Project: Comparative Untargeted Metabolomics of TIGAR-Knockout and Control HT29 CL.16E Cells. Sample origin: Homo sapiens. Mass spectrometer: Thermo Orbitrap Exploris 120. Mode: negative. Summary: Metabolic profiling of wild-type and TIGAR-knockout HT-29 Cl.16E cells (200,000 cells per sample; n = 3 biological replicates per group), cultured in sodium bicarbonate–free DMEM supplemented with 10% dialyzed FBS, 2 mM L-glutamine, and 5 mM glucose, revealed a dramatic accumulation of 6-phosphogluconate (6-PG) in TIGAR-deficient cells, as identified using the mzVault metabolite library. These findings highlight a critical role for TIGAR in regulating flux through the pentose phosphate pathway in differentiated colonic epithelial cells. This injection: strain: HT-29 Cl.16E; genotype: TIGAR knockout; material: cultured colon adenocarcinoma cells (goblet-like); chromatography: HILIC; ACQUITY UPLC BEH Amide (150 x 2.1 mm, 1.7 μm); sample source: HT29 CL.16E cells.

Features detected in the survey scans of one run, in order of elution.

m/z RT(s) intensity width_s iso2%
196.8948 363 9.0e5 2 -
254.9133 363 1.5e6 2 -
116.9285 363 5.1e5 3 -
565.9550 363 4.9e5 4 -
194.9058 363 2.7e6 2 -
234.9137 363 2.0e6 2 -
236.9027 363 1.9e6 2 -
314.8802 363 7.5e5 3 -
312.8912 363 6.1e5 2 -
296.8695 363 6.0e5 2 -
252.9243 363 5.0e5 2 -
272.8832 363 4.6e5 2 -
154.9751 364 1.6e6 3 -
214.9419 364 9.6e5 2 -
136.9646 364 8.5e5 3 -
274.8723 364 4.8e5 2 -
194.9465 364 8.9e5 4 -
606.0744 364 6.7e5 4 -
809.0002 364 6.4e5 2 21
173.0091 364 1.5e6 2 -
122.9852 364 1.3e6 1 -
133.0143 364 1.2e6 3 -
711.0236 365 5.0e6 3 16
689.0545 365 3.6e6 3 4
794.2107 365 7.3e5 3 -
85.0295 365 6.4e5 46 -
88.0404 365 1.3e6 9 -
146.0459 365 1.3e6 2 -
872.1204 365 1.1e6 3 -
214.0486 365 1.1e6 1 -
242.9441 365 7.3e5 4 -
132.0303 365 7.1e5 2 -
198.9179 365 6.3e5 2 -
118.9516 365 5.0e5 7 -
134.0472 365 2.8e6 5 -
894.0895 365 1.5e6 3 19
306.0516 365 2.7e6 3 -
278.0467 365 1.3e6 4 -
123.9931 365 8.6e5 4 -
594.1964 365 7.3e5 3 -
1012.2989 365 7.0e5 3 -
710.1556 365 5.4e5 2 -
553.1392 365 5.0e5 4 -
225.0646 366 5.6e6 3 -
646.1678 366 3.8e6 4 4
591.1968 366 3.7e6 3 7
122.9853 366 3.6e6 2 -
463.1014 366 2.4e6 4 -
365.1243 366 2.2e6 4 -
829.2338 366 1.9e6 3 7
427.1249 366 1.9e6 3 -
914.3228 366 1.8e6 2 11
95.9618 366 1.6e6 3 -
774.2628 366 1.2e6 3 -
489.1173 366 1.0e6 2 -
644.1788 366 9.6e5 3 -
461.1124 366 9.1e5 4 -
115.0037 366 7.2e5 4 -
449.1069 366 6.6e5 3 -
408.1302 366 6.3e5 3 -
136.9622 366 5.1e5 3 -
321.0876 366 5.0e5 4 -
957.3282 366 4.9e5 2 -
445.0908 366 4.1e6 3 -
228.0643 366 1.6e6 4 -
152.0118 366 7.7e5 3 -
570.1727 366 6.4e5 3 -
218.0355 366 6.2e5 4 -
827.2449 366 5.4e5 3 -
302.0831 366 7.1e5 5 -
387.1169 367 2.7e6 3 -
246.9695 367 5.0e5 4 -
112.9611 367 1.8e6 1 -
656.0430 367 6.9e5 3 -
607.1093 367 4.7e5 2 -
111.0200 367 2.3e6 1 -
494.9461 367 1.4e6 6 -
393.0101 367 5.5e5 4 -
698.6421 367 5.1e5 2 -
849.0933 368 1.5e6 4 11
678.0121 368 7.8e5 4 18
505.4594 368 5.3e5 4 -
472.9767 368 1.9e6 6 6
871.0621 368 1.5e6 4 23
96.9717 368 4.9e5 3 -
687.9965 368 5.8e6 4 14
164.9550 368 2.5e6 5 -
667.0310 368 7.0e5 4 -
402.9945 368 4.1e6 5 4
252.9604 368 1.1e6 4 -
198.0327 369 1.7e6 6 -
273.4646 369 1.3e6 4 -
547.9364 369 1.3e6 3 -
618.0969 369 5.2e5 3 -
666.0274 369 4.5e6 4 -
111.0200 369 3.3e6 4 -
493.9457 369 1.3e6 4 -
521.9835 369 7.0e5 6 -
785.9733 369 5.9e5 5 -
522.9412 369 1.5e6 5 15
520.9079 369 7.9e5 5 -
90.9713 369 5.7e5 15 -
726.0346 370 5.3e5 4 -
602.9076 370 8.1e5 6 -
686.0546 370 4.7e5 4 -
503.9727 370 2.3e6 6 5
112.0517 371 2.9e6 74 -
520.9994 371 1.3e6 5 -
524.9582 371 1.1e6 5 -
502.9887 371 1.8e6 6 -
173.0092 371 1.4e6 6 -
525.9422 371 1.3e6 6 -
154.9751 371 1.6e6 3 -
542.9689 371 1.6e6 6 -
504.9423 371 5.8e5 6 -
179.0561 373 9.6e5 26 -
88.0404 373 9.0e5 12 -
112.9611 373 1.6e6 2 -
198.0327 373 1.3e6 4 -
372.9604 373 9.1e5 6 -
196.8949 374 1.6e6 3 -
134.0472 374 1.5e6 2 -
306.0402 374 8.9e5 25 -
154.9751 375 2.2e6 4 -
196.8948 375 1.8e6 1 -
443.1404 375 1.3e6 4 -
609.0816 375 1.1e6 15 -
606.0744 375 5.0e5 6 -
214.9419 375 2.0e6 19 -
112.9611 375 1.7e6 3 -
96.9601 376 1.8e6 9 -
296.8821 376 7.3e5 6 -
138.9802 376 5.3e5 22 -
479.9615 376 2.0e6 4 -
232.9525 376 1.4e6 21 -
298.9129 376 2.3e6 5 -
501.9309 376 1.1e6 4 -
502.9149 376 7.6e5 5 -
498.9562 376 5.1e5 4 -
497.9720 377 1.0e6 4 -
111.0200 377 9.1e5 5 -
256.9023 377 7.1e5 4 -
320.8823 377 6.8e5 8 -
480.9455 377 1.7e6 4 -
481.9771 378 5.2e6 4 -
236.9027 378 3.1e6 13 -
314.8802 378 2.0e6 14 -
503.9467 378 1.7e6 4 12
519.9417 378 1.3e6 4 -
272.9726 378 7.8e5 4 -
216.9575 378 5.7e5 22 -
251.4697 378 2.2e6 4 -
112.9611 378 1.6e6 2 -
296.8696 378 1.6e6 12 -
402.0105 378 5.4e5 4 -
482.9798 378 5.7e5 4 -
154.9751 379 2.2e6 2 -
196.8949 379 2.1e6 4 -
173.0091 379 1.6e6 2 -
95.9802 380 1.2e6 36 -
374.8464 380 9.6e5 13 12
254.9133 380 2.4e6 13 -
274.8723 380 1.5e6 16 -
116.9286 380 1.3e6 11 -
164.9550 381 2.7e6 13 -
196.8949 381 2.2e6 12 -
173.0091 381 1.5e6 1 -
136.9646 381 5.2e6 4 -
112.9611 381 1.6e6 2 -
176.9359 381 1.6e6 16 -
173.0091 382 1.6e6 3 -
136.9646 382 5.0e6 3 1
338.9882 383 1.6e6 26 -
112.9611 383 1.7e6 2 -
164.9550 384 2.7e6 5 -
310.9299 384 8.4e5 23 -
166.9751 384 7.1e5 14 -
478.9774 384 6.5e5 4 -
135.9451 385 8.0e5 11 -
295.8801 385 4.6e5 24 -
172.9579 385 1.7e6 14 -
192.9114 385 7.4e5 8 -
313.8907 385 7.4e5 21 -
134.0472 385 7.8e5 7 -
198.0327 386 1.2e6 11 -
236.9105 386 9.2e5 24 -
175.9465 386 4.8e5 25 -
112.9611 386 1.7e6 2 -
192.9114 386 7.5e5 4 -
198.9833 386 4.7e5 14 -
294.8805 386 2.9e6 30 -
235.9133 386 1.4e6 24 -
372.8573 386 1.3e6 24 -
135.9451 386 9.3e5 5 -
312.8911 386 4.8e6 27 -
252.9243 386 3.4e6 32 -
330.9017 386 1.1e6 23 -
339.1993 386 9.3e5 47 -
390.8679 386 8.5e5 29 16
88.0404 386 7.5e5 28 -
294.9349 387 5.9e5 26 -
336.9276 387 5.3e5 26 -
198.9833 387 4.6e5 2 -
112.9611 388 1.7e6 4 -
172.9579 388 2.4e6 2 -
116.9286 389 2.0e6 11 -
325.1844 389 7.5e5 38 -
87.0087 389 9.6e5 24 -
196.9943 390 1.1e6 13 -
88.9880 390 4.6e5 31 -
95.9802 390 1.3e6 10 -
164.9550 390 2.6e6 4 -
192.9114 390 7.8e5 5 -
176.8953 391 6.6e5 34 -
154.9474 391 3.0e6 9 -
195.9058 392 2.0e6 26 -
112.9611 392 1.7e6 4 -
135.9451 392 8.0e5 8 -
172.9579 393 2.7e6 4 -
258.9501 393 1.1e6 32 -
183.9675 393 1.5e6 37 -
89.0244 394 7.7e5 6 -
164.9550 394 2.7e6 6 -
112.9611 394 1.8e6 5 -
154.9751 394 1.2e6 4 -
172.9579 394 2.9e6 3 -
214.9419 396 5.7e5 4 -
154.9474 396 3.7e6 4 -
95.9802 397 1.4e6 7 -
196.9943 397 1.3e6 3 -
165.0193 397 4.8e5 52 -
116.9286 397 2.3e6 2 -
174.9469 397 5.6e6 2 -
78.9590 398 5.9e6 3 -
96.9696 398 6.0e6 2 -
112.9612 398 1.5e6 2 -
95.9801 399 1.3e6 2 -
135.9451 400 7.0e5 2 -
96.9696 400 5.9e6 2 -
172.9579 400 4.3e6 6 -
164.9550 400 2.7e6 5 -
112.9611 400 1.7e6 1 -
173.0091 400 7.6e5 2 -
95.9802 401 1.4e6 5 -
154.9751 401 7.2e5 2 -
77.9696 401 6.4e5 34 -
196.9943 401 1.6e6 2 -
183.9675 401 1.4e6 5 -
198.0327 401 1.1e6 6 -
89.0244 401 7.4e5 20 -
174.9469 401 4.4e6 1 -
111.0088 402 4.7e6 2 -
164.9549 402 2.7e6 1 -
154.9751 402 6.5e5 8 -
605.1936 403 9.8e5 4 -
173.0091 403 8.5e5 2 -
196.9943 403 1.5e6 1 -
116.9286 403 2.3e6 4 -
174.9469 403 4.7e6 4 -
134.0472 403 9.1e5 30 -
111.0088 404 5.3e6 5 -
236.9528 404 5.7e5 43 -
172.9579 404 4.6e6 4 -
196.9943 404 1.7e6 2 -
195.9058 405 2.1e6 21 -
96.9696 405 5.5e6 2 -
78.9590 405 5.2e6 1 -
164.9550 405 2.7e6 4 -
154.0625 406 1.2e6 1 -
173.0092 406 8.7e5 9 -
155.9469 406 6.7e5 14 -
112.9611 406 1.6e6 1 -
174.9469 407 4.4e6 2 -
96.9696 407 5.3e6 3 -
306.0766 407 1.3e6 36 -
196.9943 407 1.9e6 4 -
112.9611 407 1.7e6 3 -
164.9550 407 2.7e6 10 -
183.9675 407 1.6e6 44 -
154.9474 408 5.7e6 12 -
112.9611 408 1.6e6 1 -
232.9247 409 2.4e6 13 -
179.0561 409 7.6e5 20 -
164.9552 409 2.1e6 3 -
111.0088 410 3.5e6 3 -
112.9612 410 1.5e6 2 -
154.0622 410 1.9e6 2 -
198.0327 410 1.1e6 5 -
174.9469 410 2.5e6 1 -
153.0670 410 1.4e6 5 -
77.9696 410 6.4e5 12 -
178.9837 410 7.4e5 18 -
78.9590 412 4.0e6 10 -
174.9469 412 2.6e6 2 -
154.0622 412 2.1e6 3 -
112.9611 412 1.7e6 3 -
111.0088 413 2.9e6 6 -
174.9469 413 2.5e6 2 -
112.9611 414 1.7e6 6 -
196.9943 414 2.5e6 7 -
173.9575 414 8.0e5 16 -
96.9696 415 4.0e6 1 -
198.0327 415 1.0e6 5 -
174.9469 415 2.3e6 2 -
208.9346 415 6.1e5 23 -
192.9114 415 7.2e5 6 -
299.0265 415 5.1e5 61 -
178.9837 416 8.2e5 5 -
176.8953 416 5.9e5 12 -
310.9021 416 4.9e5 16 -
233.9243 416 6.1e5 14 -
286.9120 417 5.4e5 14 -
96.9696 417 4.2e6 5 -
232.9247 417 4.0e6 12 -
116.9286 417 2.5e6 5 -
174.9470 417 1.9e6 2 -
95.9802 417 1.6e6 25 -
96.9774 417 1.1e6 58 -
89.0244 417 7.4e5 9 -
192.9114 417 6.8e5 3 -
273.8832 417 5.2e5 42 -
164.9551 417 2.7e6 2 -
89.0428 417 5.6e5 7 -
154.0622 418 2.3e6 5 -
292.8915 418 1.4e6 22 -
77.9696 418 6.4e5 15 -
173.9575 418 9.6e5 4 -
250.9816 418 5.0e5 15 -
272.8832 419 2.5e6 44 -
111.0088 419 2.0e6 2 -
198.0327 419 1.0e6 5 -
208.9346 419 5.8e5 3 -
155.9470 419 1.1e6 13 -
256.9611 419 7.7e5 16 -
174.9548 419 6.4e5 14 -
173.9575 420 9.6e5 2 -
196.9943 420 3.7e6 6 -
156.9442 420 7.2e5 14 -
166.9837 420 7.1e5 15 -
178.9838 420 1.2e6 5 -
398.1232 420 4.8e5 2 -
112.9611 421 1.6e6 3 -
221.0307 421 1.6e6 5 -
197.0932 421 5.5e5 7 -
78.9590 422 2.0e6 7 -
198.0327 422 1.0e6 3 -
154.0622 422 3.4e6 4 -
116.9596 422 2.4e6 1 -
179.0561 423 6.0e5 32 -
160.9494 423 8.7e5 2 -
134.0472 423 9.3e5 4 -
198.0327 424 9.4e5 2 -
95.9857 424 5.3e6 2 -
160.9494 425 1.3e6 2 -
154.0622 426 2.1e6 5 -
112.9611 426 1.7e6 5 -
294.8850 426 6.3e5 12 -
139.9756 427 1.0e6 5 -
328.8042 427 7.2e5 11 -
198.0327 428 7.5e5 2 -
97.9838 428 7.0e5 6 -
89.0244 428 6.2e5 9 -
160.9494 429 2.3e6 4 -
270.8487 429 1.1e6 12 -
272.8377 429 1.0e6 12 -
712.5979 429 6.2e5 7 -
296.8240 429 5.3e5 9 -
198.9053 429 1.4e6 11 -
378.7689 429 7.7e5 8 -
118.9577 429 7.4e5 11 -
338.8150 429 5.9e5 8 -
674.6421 429 5.8e5 8 -
788.5096 429 4.8e5 8 -
514.6833 429 3.0e6 8 -
434.7353 429 6.1e5 8 -
511.7013 430 9.9e5 8 -
593.6474 430 7.0e5 7 -
555.6915 430 5.2e5 6 -
97.9650 430 4.7e5 8 -
72.9697 430 4.8e6 7 -
512.6853 430 5.8e6 8 -
164.9550 430 2.7e6 6 -
474.7294 430 1.9e6 9 56
237.8646 430 1.5e6 9 -
78.9590 430 1.3e6 3 -
139.9756 430 1.2e6 6 -
570.6500 430 1.1e6 8 -
614.6399 430 9.4e5 8 -
750.5533 430 5.4e5 7 -
464.7270 430 5.0e5 10 -
394.7814 430 4.9e5 7 -
294.8258 431 5.1e6 9 -
160.9494 431 2.6e6 3 -
336.8176 431 2.2e6 9 -
612.6418 431 1.6e6 8 -
112.9611 431 1.6e6 2 -
392.7833 431 1.1e6 8 -
574.6860 431 8.5e5 8 -
436.7733 431 6.8e5 8 -
320.8226 431 6.1e5 9 -
